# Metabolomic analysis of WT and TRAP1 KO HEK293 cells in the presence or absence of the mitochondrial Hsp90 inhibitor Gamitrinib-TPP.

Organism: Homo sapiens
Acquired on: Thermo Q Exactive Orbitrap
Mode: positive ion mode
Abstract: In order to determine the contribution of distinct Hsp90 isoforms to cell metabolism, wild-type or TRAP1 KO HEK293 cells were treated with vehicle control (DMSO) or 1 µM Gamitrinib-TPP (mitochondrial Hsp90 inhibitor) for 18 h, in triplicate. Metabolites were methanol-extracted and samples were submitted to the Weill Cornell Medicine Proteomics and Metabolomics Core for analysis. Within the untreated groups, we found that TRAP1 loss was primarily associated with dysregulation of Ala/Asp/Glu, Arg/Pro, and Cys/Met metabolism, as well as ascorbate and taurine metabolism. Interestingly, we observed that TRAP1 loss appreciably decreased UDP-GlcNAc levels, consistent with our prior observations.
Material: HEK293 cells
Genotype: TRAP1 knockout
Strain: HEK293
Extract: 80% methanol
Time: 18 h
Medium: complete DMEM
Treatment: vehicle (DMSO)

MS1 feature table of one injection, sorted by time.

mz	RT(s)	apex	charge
212.149	555	1.7e4	-
308.048	557	1.7e5	-
162.107	557	1.5e5	-
248.027	557	1.2e5	-
228.098	557	4.2e4	-
632.156	557	2.8e4	-
174.113	557	2.5e4	-
98.975	557	2.3e4	-
392.030	557	2.2e4	-
511.104	557	2.1e4	-
150.113	557	1.8e4	-
437.133	557	1.7e4	-
272.150	557	1.7e4	-
105.996	557	1.7e4	-
186.112	557	1.6e4	-
487.059	557	1.6e4	-
202.144	557	1.5e4	-
152.071	558	4.2e4	-
406.071	558	3.8e4	-
220.971	558	2.2e4	-
324.013	558	1.8e4	-
248.170	558	1.6e4	-
173.092	559	9.2e4	-
182.074	559	6.1e4	-
179.994	559	3.6e4	-
394.010	559	2.8e4	-
140.082	559	2.0e4	-
76.076	559	1.7e4	-
173.165	559	1.7e4	-
232.118	560	3.5e4	-
302.974	560	2.8e4	-
157.061	562	1.5e5	-
156.102	562	9.5e4	-
285.018	562	2.2e4	-
133.982	562	1.9e4	-
102.103	562	1.5e4	-
203.015	563	1.3e5	-
78.956	563	3.9e4	-
177.087	563	2.0e4	-
262.982	564	1.3e5	-
160.901	564	2.9e4	-
218.989	564	2.0e4	-
224.997	564	1.8e4	-
268.998	564	1.7e4	-
226.988	566	4.3e4	-
244.932	566	4.1e4	-
278.955	566	1.6e4	-
343.234	567	2.8e4	-
172.097	567	1.8e4	-
173.078	568	2.4e4	-
246.108	568	2.1e4	-
247.079	568	1.9e4	-
194.048	570	5.4e4	-
184.920	570	4.3e4	-
296.918	570	2.8e4	-
238.012	570	2.4e4	-
226.930	570	1.7e4	-
265.077	571	2.7e4	-
444.894	571	2.5e4	-
303.036	571	2.4e4	-
286.943	571	2.3e4	-
244.129	571	2.2e4	-
327.008	571	2.2e4	-
234.097	571	1.6e4	-
144.927	572	2.3e5	-
210.957	572	5.3e4	-
321.914	572	4.3e4	-
281.054	572	3.3e4	-
277.089	572	3.2e4	-
278.123	572	2.9e4	-
287.059	572	2.8e4	-
311.032	572	2.1e4	-
148.034	572	1.9e4	-
274.910	572	1.5e4	-
168.946	574	1.4e5	-
204.098	574	9.2e4	-
331.024	574	6.0e4	-
234.918	574	5.3e4	-
309.052	574	2.6e4	-
248.124	574	2.3e4	-
146.926	574	2.3e4	-
309.042	574	2.3e4	-
404.913	574	2.1e4	-
344.892	574	2.1e4	-
363.057	574	2.0e4	-
316.080	574	1.8e4	-
127.050	575	1.9e5	1
175.108	575	1.6e5	1
147.076	575	4.7e4	-
148.993	575	4.5e4	-
203.103	575	3.1e4	-
100.039	576	3.7e4	-
219.072	576	2.2e4	-
250.892	576	2.2e4	-
213.931	576	1.8e4	-
400.887	578	2.2e4	-
322.910	579	1.8e5	1
197.090	579	6.7e4	-
338.884	579	3.9e4	-
189.970	579	3.3e4	-
147.959	579	2.0e4	-
274.936	579	1.6e4	-
148.114	580	1.0e5	-
278.903	580	3.4e4	-
304.899	580	3.3e4	-
380.868	580	2.3e4	-
186.912	580	2.2e4	-
207.098	580	1.7e4	-
292.960	580	1.7e4	-
250.949	582	3.4e4	-
147.118	582	2.8e4	-
229.962	582	2.0e4	-
86.024	583	2.5e4	-
176.128	583	1.6e4	-
361.041	584	2.5e4	-
243.109	584	2.1e4	-
206.102	584	1.8e4	-
218.114	584	1.6e4	-
202.069	586	1.8e5	-
284.134	586	4.4e4	-
243.095	586	3.9e4	-
306.116	586	2.2e4	-
273.108	586	1.9e4	-
233.107	587	5.7e4	1
104.111	587	4.0e4	-
183.043	587	2.6e4	-
169.058	587	2.3e4	-
159.076	587	1.6e4	-
385.129	588	2.0e5	1
407.111	588	3.2e4	-
177.087	588	3.1e4	-
276.144	588	1.7e4	-
457.112	588	1.7e4	-
429.093	588	1.6e4	-
148.097	589	9.4e4	-
162.951	589	2.4e4	-
202.943	591	2.4e4	-
230.113	591	1.8e4	-
371.113	591	1.5e4	-
210.017	592	1.2e5	-
149.027	592	5.6e4	-
285.043	592	4.8e4	-
174.087	592	3.9e4	-
266.172	592	2.6e4	-
113.035	592	1.7e4	-
229.118	593	2.4e5	1
204.009	593	1.2e5	-
247.140	593	1.1e5	-
263.073	593	5.7e4	-
236.073	593	4.7e4	-
209.069	593	2.9e4	-
339.060	593	2.5e4	-
241.070	593	2.1e4	-
250.178	593	1.9e4	-
103.123	593	1.7e4	-
547.182	593	1.6e4	-
279.039	595	1.3e5	1
301.021	595	5.3e4	-
190.107	595	5.1e4	-
216.066	595	3.0e4	-
161.092	595	3.0e4	-
366.083	595	2.2e4	-
365.105	595	2.1e4	-
323.040	595	1.7e4	-
80.948	596	1.2e5	-
193.095	596	1.1e5	-
162.076	596	5.7e4	-
82.945	596	4.5e4	-
261.121	596	4.1e4	-
96.922	596	3.8e4	-
290.160	596	3.4e4	-
364.985	596	2.9e4	-
121.974	596	2.9e4	-
225.034	596	2.9e4	-
401.214	596	2.8e4	-
246.181	596	2.0e4	-
157.080	596	1.8e4	-
288.105	596	1.8e4	-
517.057	596	1.7e4	-
171.138	596	1.7e4	-
308.028	596	1.7e4	-
239.089	596	1.7e4	-
246.040	596	1.6e4	-
263.061	597	1.4e5	1
406.985	597	6.3e4	-
147.022	597	4.1e4	-
165.925	597	3.0e4	-
405.199	597	3.0e4	-
452.880	597	2.3e4	-
406.132	597	2.0e4	-
198.089	597	1.9e4	-
186.034	597	1.7e4	-
224.058	598	8.1e4	-
114.055	598	5.8e4	-
459.102	598	5.1e4	-
144.066	598	4.2e4	-
323.000	598	3.4e4	-
384.119	598	3.1e4	-
251.031	598	2.9e4	-
292.035	598	2.0e4	-
